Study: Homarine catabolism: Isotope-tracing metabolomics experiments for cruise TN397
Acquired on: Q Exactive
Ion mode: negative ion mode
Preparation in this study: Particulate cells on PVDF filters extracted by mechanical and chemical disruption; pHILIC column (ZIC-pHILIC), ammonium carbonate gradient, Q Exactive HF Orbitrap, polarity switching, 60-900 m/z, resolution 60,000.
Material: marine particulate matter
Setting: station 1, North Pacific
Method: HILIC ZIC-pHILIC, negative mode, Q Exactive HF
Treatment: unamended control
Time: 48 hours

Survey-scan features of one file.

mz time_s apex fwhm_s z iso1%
171.1383 325 7.1e4 15 - -
100.0028 326 8.7e4 24 - -
78.9176 326 7.4e4 12 - -
116.0343 326 4.9e4 13 - -
89.0133 327 3.3e5 26 - -
107.0603 327 6.3e4 27 - -
61.0367 328 1.1e5 29 - -
196.0624 328 8.2e4 38 - -
172.0509 328 5.7e4 6 - -
77.9684 329 6.0e4 21 - -
137.0540 329 5.7e4 19 - -
134.0588 330 1.3e5 45 - -
169.0512 330 8.9e4 109 - -
178.0727 330 7.4e4 29 - -
158.0351 330 7.2e4 24 - -
147.0749 330 5.6e4 8 - -
229.0843 331 7.0e4 28 - -
135.0383 331 5.2e4 5 - -
175.0983 331 5.0e4 10 - -
223.0735 331 4.6e4 16 - -
230.1045 332 8.0e4 43 - -
85.0031 332 6.4e4 34 - -
114.9352 333 3.7e5 14 - -
100.0029 333 7.0e4 21 - -
123.9010 333 6.8e4 46 - -
222.9697 333 4.9e4 37 - -
123.9870 333 4.2e4 5 - -
182.0465 334 6.1e4 41 - -
149.0713 334 4.2e4 5 - -
473.2828 335 6.5e4 7 - -
164.0650 335 6.2e4 18 - -
114.0549 335 5.5e4 14 - -
339.9045 335 4.9e4 5 - -
96.9837 336 1.2e5 43 - -
88.0028 336 7.0e4 26 - -
170.0466 336 5.1e4 17 - -
137.9396 337 4.1e5 93 - -
61.0358 337 1.4e5 33 - -
215.0738 337 1.2e5 42 - -
83.0432 337 8.5e4 83 - -
61.0430 337 5.9e4 6 - -
115.0138 337 4.6e4 10 - -
336.3275 338 7.4e4 14 - -
224.0939 338 6.1e4 7 - -
61.0174 340 5.4e5 5 - -
205.0727 340 5.8e4 5 - -
164.0821 341 1.2e5 38 - -
115.0051 341 6.4e4 25 - -
84.0191 342 2.1e5 48 - -
117.0196 342 1.5e5 18 - -
225.0891 342 1.5e5 146 - -
117.0447 342 9.6e4 26 - -
96.0443 342 9.3e4 96 - -
66.0166 342 7.2e4 11 - -
106.0969 342 7.0e4 5 - -
108.0444 342 6.7e4 53 - -
249.1776 342 6.0e4 10 - -
176.0934 342 5.7e4 5 - -
241.0844 342 4.6e4 8 - -
139.9371 342 8.3e4 94 - -
221.1544 342 7.5e4 26 - -
61.0045 343 1.0e5 34 - -
87.0188 344 8.2e4 69 - -
126.0298 345 7.0e4 18 - -
78.9177 345 5.1e4 13 - -
68.0242 346 1.1e5 99 - -
171.1383 347 6.0e4 15 - -
336.3276 348 6.2e4 9 - -
158.0544 348 5.6e4 10 - -
97.0032 348 5.5e4 25 - -
140.9853 348 5.1e4 27 - -
61.0011 349 5.4e5 7 - -
61.0271 349 1.2e5 14 - -
115.0753 350 2.5e5 248 - -
160.0701 350 6.9e4 9 - -
61.0090 350 6.8e4 9 - -
148.0700 350 6.6e4 18 - -
179.0931 350 6.2e4 13 - -
172.0702 350 5.8e4 30 - -
227.2017 350 5.1e4 16 - -
151.0696 350 5.0e4 10 - -
226.9200 350 4.8e4 28 - -
96.9763 351 3.9e5 179 - -
134.0462 351 1.0e5 18 - -
96.0192 351 6.8e4 23 - -
116.0342 351 4.5e4 26 - -
190.0728 352 1.9e5 26 - -
174.0778 352 1.8e5 12 - -
191.0932 352 1.3e5 25 - -
119.0433 352 7.5e4 27 - -
119.0240 352 1.8e5 6 - -
108.0385 352 1.4e5 65 - -
115.0290 352 1.0e5 26 - -
135.9699 352 9.6e4 42 - -
179.0568 352 8.0e4 15 - -
77.9684 352 7.3e4 10 - -
93.0195 352 6.9e4 12 - -
200.0573 352 6.9e4 5 - -
141.0659 352 5.3e4 35 - -
157.0113 352 5.0e4 4 - -
